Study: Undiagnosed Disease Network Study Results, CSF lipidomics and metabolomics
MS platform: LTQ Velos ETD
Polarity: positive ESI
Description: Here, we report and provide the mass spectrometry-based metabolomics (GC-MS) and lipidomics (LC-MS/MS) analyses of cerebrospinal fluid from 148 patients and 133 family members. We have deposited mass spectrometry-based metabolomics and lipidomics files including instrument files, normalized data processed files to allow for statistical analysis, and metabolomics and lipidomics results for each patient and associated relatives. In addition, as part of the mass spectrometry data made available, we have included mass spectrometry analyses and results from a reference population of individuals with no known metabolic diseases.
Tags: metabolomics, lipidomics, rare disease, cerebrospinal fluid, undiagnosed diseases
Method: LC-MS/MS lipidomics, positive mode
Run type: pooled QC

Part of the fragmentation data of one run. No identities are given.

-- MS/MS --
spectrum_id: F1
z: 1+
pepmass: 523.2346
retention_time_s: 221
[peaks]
465.1213: 100; 505.2524: 35; 506.2130: 17;
463.0827: 17; 421.1863: 7; 477.3203: 6;
435.4108: 5; 485.2171: 5; 433.2182: 5;
443.1956: 5; 467.0052: 5; 461.3427: 4;
481.1638: 4; 409.1740: 4; 491.1645: 4;
517.3956: 4; 487.1927: 4; 307.2191: 3;
419.2131: 3; 425.2075: 3; 507.9919: 3;
407.2928: 3

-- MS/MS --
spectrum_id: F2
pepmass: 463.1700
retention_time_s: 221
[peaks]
407.1034: 100; 463.1697: 53; 351.0405: 22;
275.0090: 16

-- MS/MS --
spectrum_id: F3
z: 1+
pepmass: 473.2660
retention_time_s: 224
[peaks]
467.3595: 100; 425.4210: 35; 455.1264: 32;
413.1507: 17; 409.2573: 11; 427.2686: 11;
437.1402: 9; 456.2447: 8; 415.2224: 6;
341.2943: 5; 428.9936: 5; 438.3362: 4;
385.2376: 4; 461.7120: 4; 360.3071: 4;
375.2079: 4; 359.1087: 4; 441.0216: 4;
464.6961: 4; 468.1272: 4; 361.2282: 4;
353.1335: 4

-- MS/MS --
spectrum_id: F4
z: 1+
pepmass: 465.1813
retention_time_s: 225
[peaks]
433.1593: 100; 387.1902: 65; 409.1281: 41;
408.1615: 5; 331.1682: 4; 433.8657: 3;
377.1898: 3

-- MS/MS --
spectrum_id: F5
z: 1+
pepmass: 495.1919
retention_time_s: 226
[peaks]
439.0605: 100; 369.1144: 13; 439.7602: 3

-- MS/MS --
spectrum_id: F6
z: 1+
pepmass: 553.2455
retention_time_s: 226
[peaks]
495.1899: 100; 439.1292: 40; 369.1820: 21;
195.0431: 10; 395.1330: 7; 195.1000: 7;
123.0412: 7; 357.1581: 7; 375.8383: 7;
251.0906: 7; 358.9803: 6; 385.1398: 6;
267.1234: 6; 226.2827: 6; 265.8726: 6;
140.8633: 6; 115.0172: 5

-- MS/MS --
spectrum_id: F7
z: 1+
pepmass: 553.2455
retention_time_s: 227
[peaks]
495.2092: 100; 535.1904: 12; 493.1761: 12;
509.1443: 4; 465.2514: 4; 494.3221: 4;
534.5161: 3; 517.1895: 3; 421.4161: 3;
480.9212: 2; 545.0663: 2; 521.1518: 2;
423.2758: 2

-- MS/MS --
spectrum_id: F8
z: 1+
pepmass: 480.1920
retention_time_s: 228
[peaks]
463.1122: 100; 424.1695: 14; 471.8061: 8;
400.3319: 3; 420.2917: 3; 369.1613: 3;
423.0859: 2; 464.1015: 2

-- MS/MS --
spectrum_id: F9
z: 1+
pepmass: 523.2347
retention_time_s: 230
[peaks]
465.1789: 100; 505.3800: 40; 463.3094: 30;
506.1931: 14; 479.0317: 10; 487.4784: 9;
515.0363: 9; 464.4271: 9; 393.1005: 8;
517.8842: 7; 435.3569: 7; 491.2271: 6;
449.0468: 5; 405.2685: 5; 404.2641: 5;
376.9180: 5; 465.8297: 5; 351.2367: 5;
477.2923: 4; 474.9836: 4; 391.0304: 4;
369.2918: 4

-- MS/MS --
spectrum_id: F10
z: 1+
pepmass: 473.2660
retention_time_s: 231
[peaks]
467.4308: 100; 425.4070: 30; 413.0912: 19;
455.3949: 15; 456.2267: 7; 409.2491: 6;
414.2617: 5; 461.8045: 5; 454.4291: 5;
410.1436: 5; 415.2352: 4; 385.3606: 4;
399.3198: 4; 441.3166: 3; 330.8235: 3;
437.2459: 3; 468.1870: 3; 411.9103: 3;
341.0554: 3; 295.8989: 3; 369.0958: 3;
334.9027: 3

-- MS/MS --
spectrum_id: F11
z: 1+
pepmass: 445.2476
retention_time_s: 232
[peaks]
428.3087: 100; 427.2373: 96; 429.0364: 24;
385.3101: 15; 401.0732: 14; 413.2361: 11;
387.3261: 10; 329.1631: 9; 253.1848: 8;
417.3111: 8; 409.1800: 7; 357.2354: 7;
399.2405: 6; 382.2149: 5; 359.1438: 5;
403.1457: 5; 410.1289: 5; 363.1407: 5;
255.1531: 4; 139.1429: 4; 313.2011: 4;
301.1974: 4

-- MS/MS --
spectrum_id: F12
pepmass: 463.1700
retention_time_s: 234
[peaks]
407.1033: 100; 463.1700: 64; 351.0404: 21;
275.0088: 15

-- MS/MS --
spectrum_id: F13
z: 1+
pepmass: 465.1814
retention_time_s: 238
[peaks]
433.1298: 100; 387.2057: 63; 409.1371: 49;
408.2643: 5; 331.1496: 4; 433.7878: 3;
465.1865: 2; 377.0930: 2

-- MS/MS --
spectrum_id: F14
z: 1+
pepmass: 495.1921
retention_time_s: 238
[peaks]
439.1158: 100; 369.1623: 12

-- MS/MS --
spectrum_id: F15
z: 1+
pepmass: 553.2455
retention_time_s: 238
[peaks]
495.1898: 100; 439.1292: 41; 369.1841: 17;
481.1711: 12; 429.2137: 9; 393.3857: 8;
92.8573: 8; 317.8774: 8; 324.6502: 8;
386.7590: 8; 131.9184: 7; 113.0696: 7

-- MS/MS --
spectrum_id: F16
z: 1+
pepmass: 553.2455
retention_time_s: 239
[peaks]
495.1527: 100; 535.2332: 10; 493.3175: 8;
544.9769: 4; 423.3236: 4; 492.7073: 4;
495.8428: 3; 479.4070: 3; 465.3686: 3;
534.3330: 3; 509.0421: 3; 491.2533: 2;
544.2936: 2

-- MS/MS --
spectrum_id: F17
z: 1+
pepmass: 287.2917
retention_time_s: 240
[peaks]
147.0644: 100; 128.0792: 13; 269.1317: 8;
104.0642: 7; 159.1576: 3

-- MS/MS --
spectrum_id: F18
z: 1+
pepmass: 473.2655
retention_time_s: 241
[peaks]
467.3785: 100; 425.4455: 57; 455.3627: 13;
427.2904: 6; 454.3845: 6; 437.2596: 5;
456.2790: 4; 417.2428: 4; 409.3629: 4;
415.2662: 4; 413.1169: 3; 310.9569: 3;
309.2415: 3; 359.1122: 3; 388.2336: 3;
428.3718: 3; 434.8299: 3; 297.1679: 3;
375.0425: 2; 211.1499: 2; 451.7766: 2;
339.1169: 2

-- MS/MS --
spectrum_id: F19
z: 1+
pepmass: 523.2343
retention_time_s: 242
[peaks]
465.1650: 100; 506.2647: 42; 463.2522: 34;
505.3075: 12; 435.2822: 7; 179.1735: 4;
421.2607: 4; 467.2933: 4; 425.2775: 3;
423.3824: 3; 449.3081: 2; 456.4615: 2;
239.1784: 2; 277.2029: 2; 343.2634: 2

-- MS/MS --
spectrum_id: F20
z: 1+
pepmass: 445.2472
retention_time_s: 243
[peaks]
428.3041: 100; 427.2483: 29; 429.2236: 7;
385.2524: 4

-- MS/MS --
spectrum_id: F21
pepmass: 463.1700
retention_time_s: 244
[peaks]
407.1033: 100; 463.1668: 31; 351.0404: 22;
275.0089: 12

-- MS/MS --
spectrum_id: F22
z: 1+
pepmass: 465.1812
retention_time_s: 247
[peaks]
433.1422: 100; 387.1931: 65; 409.1155: 47;
408.1840: 5; 331.1287: 4; 433.7772: 3;
377.1049: 2

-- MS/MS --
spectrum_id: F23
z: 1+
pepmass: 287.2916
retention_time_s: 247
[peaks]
147.0887: 100; 128.0854: 12; 104.0698: 9;
269.1733: 7

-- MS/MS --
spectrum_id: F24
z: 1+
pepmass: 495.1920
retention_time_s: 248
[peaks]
439.1001: 100; 369.1871: 12; 440.0330: 2

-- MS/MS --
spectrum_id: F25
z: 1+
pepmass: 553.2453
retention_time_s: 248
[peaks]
495.2006: 100; 535.3101: 6; 493.0712: 5;
544.9449: 3; 465.3220: 2

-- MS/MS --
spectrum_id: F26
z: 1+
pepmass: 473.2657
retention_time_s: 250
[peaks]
467.4051: 100; 455.2713: 14; 461.9633: 13;
330.1448: 8; 409.2460: 7; 456.4924: 6;
415.2457: 6; 343.2774: 6; 464.8926: 6;
437.3285: 5; 468.0403: 4; 417.2914: 4;
430.2969: 4; 237.2551: 3; 413.1980: 3;
373.3232: 3; 385.0295: 3; 410.0861: 3;
133.0309: 3; 313.2390: 2; 127.1468: 2;
399.1237: 2

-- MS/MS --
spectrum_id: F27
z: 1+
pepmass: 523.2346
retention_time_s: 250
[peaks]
465.1194: 100; 505.2682: 21; 463.1961: 18;
506.2523: 11; 123.0359: 6; 504.5270: 5;
464.2062: 4; 391.3985: 4; 481.2716: 3;
440.8956: 3; 335.2249: 2; 517.6794: 2;
347.1947: 2; 495.2571: 2; 409.0177: 2;
353.1062: 2; 363.3064: 2

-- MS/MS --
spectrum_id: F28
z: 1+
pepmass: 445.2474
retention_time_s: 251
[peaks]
428.2549: 100; 427.1695: 93; 429.0958: 49;
385.0932: 36; 387.1960: 19; 399.2263: 18;
386.3318: 12; 409.2486: 11; 341.2687: 10;
410.8263: 10; 324.8348: 10; 255.0563: 10;
413.1570: 9; 313.1759: 9; 181.1590: 9;
241.1313: 9; 404.2583: 9; 388.7144: 8;
436.7701: 8; 417.0648: 8; 382.4173: 7;
343.1920: 7

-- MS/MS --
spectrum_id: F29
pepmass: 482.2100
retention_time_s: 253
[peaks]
465.2049: 100; 464.3195: 24; 440.0856: 7;
425.2951: 4; 426.3072: 3; 473.0684: 3;
422.2389: 2; 423.2460: 2; 463.3975: 2;
473.9560: 2

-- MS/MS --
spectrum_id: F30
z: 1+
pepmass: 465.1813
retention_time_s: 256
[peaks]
433.1798: 100; 409.1271: 66; 387.1779: 62;
408.3064: 6; 331.1133: 4; 377.0901: 3

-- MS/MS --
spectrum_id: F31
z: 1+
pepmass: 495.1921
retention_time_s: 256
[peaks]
439.1263: 100; 369.1996: 12; 440.0656: 2

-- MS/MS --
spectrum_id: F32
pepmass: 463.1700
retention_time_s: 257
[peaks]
407.1035: 100; 463.1665: 25; 351.0406: 21;
275.0090: 11

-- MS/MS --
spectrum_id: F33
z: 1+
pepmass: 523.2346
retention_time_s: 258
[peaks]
465.2248: 100; 463.2376: 11; 435.1901: 5;
505.3132: 3; 452.8476: 2

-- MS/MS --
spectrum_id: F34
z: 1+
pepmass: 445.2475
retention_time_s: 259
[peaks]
427.0810: 100; 428.2790: 66; 429.2390: 59;
385.2222: 41; 436.5307: 30; 417.3598: 27;
371.2448: 22; 409.3443: 19; 399.3466: 17;
412.3634: 16; 197.0105: 15; 327.2878: 15;
418.2708: 14; 313.3588: 14; 402.3623: 14;
299.1612: 14; 355.1833: 13; 386.9082: 13;
203.0668: 12; 359.3674: 12; 389.1010: 12;
374.4524: 12

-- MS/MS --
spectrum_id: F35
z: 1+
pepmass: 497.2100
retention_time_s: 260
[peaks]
419.2063: 100; 465.1665: 56; 401.2070: 45;
479.2021: 27; 447.1884: 23; 441.1414: 20;
440.1597: 19; 197.0294: 14; 439.1788: 3;
371.2872: 3; 301.1343: 3; 419.8110: 2;
370.2438: 2

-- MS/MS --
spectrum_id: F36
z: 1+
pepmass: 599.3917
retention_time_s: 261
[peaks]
298.1925: 100; 216.1079: 87; 467.3742: 82;
385.2951: 68; 416.2427: 43; 302.2110: 35;
184.1757: 17; 499.3268: 14; 159.0651: 7;
538.3785: 6; 424.3162: 5; 468.3423: 4;
166.2127: 4; 539.2957: 4; 242.2217: 4;
581.3107: 3; 202.1977: 3; 345.2533: 3;
299.2892: 3; 411.3530: 2

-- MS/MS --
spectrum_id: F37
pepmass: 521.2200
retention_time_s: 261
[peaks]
521.2222: 100; 503.1855: 33; 504.2726: 20;
461.1110: 19; 463.0682: 12; 489.3283: 7;
477.2104: 7; 444.3401: 7; 465.1888: 6;
391.4701: 4; 433.0910: 4; 515.0811: 4;
490.7371: 4; 485.2589: 4; 307.3115: 4;
211.0546: 4; 313.1228: 3; 349.4119: 3;
512.5190: 3; 309.2233: 3; 235.0316: 3;
407.2524: 3

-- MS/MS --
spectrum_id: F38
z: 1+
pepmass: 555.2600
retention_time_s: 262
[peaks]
497.1721: 100; 496.2038: 17; 495.1869: 12;
537.2016: 8; 513.3886: 5; 546.8555: 4;
538.3297: 3; 497.7996: 3; 545.6270: 3;
367.2349: 2; 409.2495: 2; 425.2633: 2;
523.2781: 2

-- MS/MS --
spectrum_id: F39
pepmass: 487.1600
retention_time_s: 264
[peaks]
440.0052: 100; 482.0293: 72

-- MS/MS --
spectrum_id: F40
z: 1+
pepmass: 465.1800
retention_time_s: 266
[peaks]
433.1536: 100; 387.2205: 67; 409.1377: 30;
408.1988: 6; 331.1372: 4; 433.8592: 3;
377.1167: 2

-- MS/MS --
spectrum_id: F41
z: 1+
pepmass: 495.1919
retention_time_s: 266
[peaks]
439.1065: 100; 369.1714: 12

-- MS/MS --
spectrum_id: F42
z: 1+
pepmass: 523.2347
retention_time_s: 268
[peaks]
465.2064: 100; 463.2823: 8; 504.5216: 4;
505.5259: 3; 438.2760: 2

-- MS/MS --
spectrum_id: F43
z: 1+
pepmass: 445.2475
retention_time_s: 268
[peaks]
427.2858: 100; 429.1358: 66; 428.2281: 56;
389.1616: 30; 355.1275: 21; 400.9832: 19;
267.1338: 15; 436.3698: 14; 400.1880: 11;
255.2294: 10; 237.1021: 10; 384.4668: 10;
410.4245: 9; 233.1245: 9; 317.2622: 9;
211.1722: 9; 282.9382: 8; 385.1849: 8;
325.2880: 8; 347.3641: 6; 362.9588: 5;
277.2563: 5

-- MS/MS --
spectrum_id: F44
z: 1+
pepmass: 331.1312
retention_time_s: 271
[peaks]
275.0482: 100; 174.9875: 70; 231.0468: 43;
83.0707: 10; 227.0367: 9; 181.0095: 7;
313.1965: 5; 101.0434: 4; 303.2368: 3;
301.0602: 2

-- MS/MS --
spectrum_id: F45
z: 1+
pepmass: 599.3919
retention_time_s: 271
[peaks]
298.1494: 100; 184.1428: 51; 499.2674: 39;
216.0800: 30; 385.2155: 19; 467.2892: 19;
302.1520: 13; 166.1227: 4; 543.1805: 3;
459.2523: 3; 581.2952: 3; 416.2286: 2;
539.0848: 2; 500.2670: 2; 517.0647: 2

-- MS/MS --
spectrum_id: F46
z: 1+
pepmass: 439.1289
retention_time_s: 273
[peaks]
313.1187: 100; 195.0300: 46; 383.0451: 31;
283.0631: 8; 421.3846: 6; 379.2664: 4;
179.0393: 3; 165.1520: 2; 409.1211: 2

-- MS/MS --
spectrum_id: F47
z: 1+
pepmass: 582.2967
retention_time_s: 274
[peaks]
495.1354: 100; 564.3187: 13; 519.0602: 12;
565.2662: 10; 573.6577: 8; 522.1064: 8;
523.1786: 6; 546.1710: 6; 575.8190: 6;
538.2083: 5; 528.6394: 5; 502.3658: 5;
529.5524: 5; 524.2935: 4; 403.0855: 4;
563.4949: 4; 574.4373: 3; 547.2925: 3;
375.1763: 3; 409.0916: 3; 196.1021: 3;
526.2551: 2

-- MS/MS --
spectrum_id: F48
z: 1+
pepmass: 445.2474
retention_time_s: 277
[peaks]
429.2479: 100; 387.1782: 49; 385.1676: 40;
379.3388: 38; 297.1157: 27; 413.3459: 26;
251.0420: 23; 111.0993: 22; 190.0138: 18;
139.8466: 14; 197.1585: 8; 123.0918: 6

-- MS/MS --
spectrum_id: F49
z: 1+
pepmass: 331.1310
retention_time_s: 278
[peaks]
275.0119: 100; 174.9753: 72; 231.0397: 49;
227.0143: 11; 181.0155: 7; 313.1164: 4;
101.0444: 4

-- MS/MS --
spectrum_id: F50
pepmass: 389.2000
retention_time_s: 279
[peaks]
333.1370: 100; 332.1350: 30; 389.2003: 26;
277.0743: 3; 331.1314: 3; 176.0190: 2;
233.0835: 2; 177.0201: 2

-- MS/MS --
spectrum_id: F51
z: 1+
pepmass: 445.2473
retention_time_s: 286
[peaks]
427.1651: 100; 428.2000: 67; 429.1253: 65;
389.1833: 43; 385.1199: 42; 401.0728: 21;
333.1158: 17; 387.2889: 17; 313.2042: 15;
436.4557: 14; 341.2218: 13; 369.2804: 11;
370.9491: 10; 293.2925: 10; 383.1991: 10;
396.1942: 10; 299.2089: 9; 297.2415: 9;
386.1005: 9; 399.4127: 8; 181.0772: 8;
407.1197: 8

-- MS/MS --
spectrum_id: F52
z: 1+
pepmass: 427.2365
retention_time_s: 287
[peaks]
409.2960: 100; 315.2498: 72; 410.3470: 47;
367.0773: 46; 185.0286: 36; 269.1815: 27;
369.2230: 20; 391.2012: 18; 339.2379: 18;
297.2125: 16; 123.0303: 14; 295.1522: 13;
203.1380: 12; 129.1547: 12; 255.2249: 11;
209.1379: 10; 267.1533: 10; 381.1760: 10;
329.1254: 10; 253.0910: 10; 323.1414: 9;
195.2319: 9

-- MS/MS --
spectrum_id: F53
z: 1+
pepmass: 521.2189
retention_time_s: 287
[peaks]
521.2175: 100; 303.1673: 41; 463.1670: 19;
464.1701: 10; 219.1757: 9; 109.1008: 7;
133.0865: 7; 465.1774: 6; 497.6827: 6;
382.7498: 6; 282.9947: 6; 317.7817: 5;
273.1843: 5; 364.0857: 5; 147.0619: 5;
286.9580: 4

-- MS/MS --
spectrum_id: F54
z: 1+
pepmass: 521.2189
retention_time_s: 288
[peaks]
515.6718: 100; 503.3180: 89; 461.2136: 65;
504.3103: 40; 463.1731: 38; 303.2337: 35;
444.2846: 29; 485.1869: 23; 469.3933: 21;
465.1359: 19; 502.5096: 17; 447.2508: 14;
433.1711: 14; 421.4992: 14; 462.2948: 13;
459.2783: 12; 473.2708: 11; 479.2512: 11;
489.3832: 11; 477.4229: 11; 436.2302: 10;
458.2791: 10

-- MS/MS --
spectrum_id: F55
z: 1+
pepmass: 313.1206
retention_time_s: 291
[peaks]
257.0289: 100; 83.0413: 60; 174.9816: 27;
295.1570: 18; 227.1011: 9; 253.1349: 5;
231.1649: 4; 267.2166: 3; 225.1723: 3;
277.2455: 3; 239.1351: 3; 283.1493: 3

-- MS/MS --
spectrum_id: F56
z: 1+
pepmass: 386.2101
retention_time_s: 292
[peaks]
369.1516: 100; 368.2919: 35; 351.1806: 17;
354.1971: 9; 323.2417: 6; 325.3054: 6;
340.2985: 5; 343.9888: 5; 326.1951: 4;
297.1631: 4; 183.1414: 4; 309.1898: 3;
225.1162: 3; 350.1582: 3; 344.9592: 3;
169.1067: 3; 327.1671: 3; 198.1396: 3;
301.0860: 3; 137.0479: 3; 328.1565: 3;
342.2765: 3

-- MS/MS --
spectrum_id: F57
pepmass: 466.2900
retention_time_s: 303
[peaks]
184.0741: 100; 104.1073: 48; 466.2946: 46;
448.2843: 15; 283.2280: 4; 258.1115: 3

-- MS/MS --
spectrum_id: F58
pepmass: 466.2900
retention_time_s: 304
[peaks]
448.3068: 100; 184.0367: 28; 104.0848: 16;
449.1631: 14

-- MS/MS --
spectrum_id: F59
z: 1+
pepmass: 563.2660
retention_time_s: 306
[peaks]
545.3094: 100; 507.1067: 92; 503.0889: 81;
505.2839: 49; 546.2733: 35; 518.9500: 22;
554.7742: 22; 521.2869: 21; 504.3068: 19;
553.7939: 17; 528.2845: 16; 433.1557: 13;
544.3597: 13; 532.7656: 13; 527.2890: 13;
377.1805: 11; 463.2383: 10; 475.3095: 10;
487.3862: 10; 524.1944: 10; 465.0829: 10;
403.1806: 10

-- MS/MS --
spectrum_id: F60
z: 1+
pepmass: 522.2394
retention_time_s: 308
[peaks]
504.3819: 100; 449.2167: 96; 505.3168: 88;
462.2762: 42; 463.1837: 36; 513.4426: 35;
464.3708: 34; 466.1490: 22; 459.2109: 19;
477.8098: 14; 503.5242: 13; 487.3810: 13;
490.4318: 12; 285.1941: 12; 211.2288: 11;
492.9495: 11; 516.3154: 10; 478.5353: 9;
238.2229: 9; 471.2597: 9; 278.1854: 9;
445.5310: 9

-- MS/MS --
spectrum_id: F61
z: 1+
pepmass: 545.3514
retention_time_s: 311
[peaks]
536.2177: 100; 536.9832: 27; 527.3728: 16;
545.3502: 14; 419.3071: 11; 485.0763: 9;
526.5548: 7; 277.9677: 6; 528.2140: 6;
299.9866: 6; 244.9885: 5; 508.0367: 5;
513.3746: 3; 322.1666: 3; 529.0873: 3;
478.1783: 3; 488.0797: 3; 507.1971: 3;
256.2632: 2; 352.2006: 2; 322.9125: 2;
469.3599: 2

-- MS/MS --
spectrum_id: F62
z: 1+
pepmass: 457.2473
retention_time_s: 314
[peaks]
213.0087: 100; 156.1388: 85; 157.1421: 14;
401.0320: 10; 98.0960: 6; 357.1483: 6;
325.1633: 5; 331.0890: 4; 429.0783: 4;
287.0534: 4; 341.6847: 3; 220.1930: 3;
218.7803: 3; 222.8843: 3; 172.9828: 3;
107.1058: 3; 291.1090: 3; 207.9340: 3;
147.9010: 3; 97.8733: 3; 178.1716: 3;
323.3997: 3

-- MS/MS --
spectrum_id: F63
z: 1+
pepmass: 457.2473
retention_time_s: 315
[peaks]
439.1425: 100; 156.1683: 45; 401.0268: 41;
397.2487: 41; 212.9865: 38; 413.2709: 38;
440.2573: 24; 399.1078: 22; 369.1684: 20;
325.1721: 20; 421.3362: 18; 327.2420: 16;
269.1210: 14; 415.0155: 13; 267.0988: 12;
398.2168: 12; 425.2419: 11; 383.2529: 9;
411.4518: 8; 371.3342: 8; 355.1542: 8;
313.2165: 8
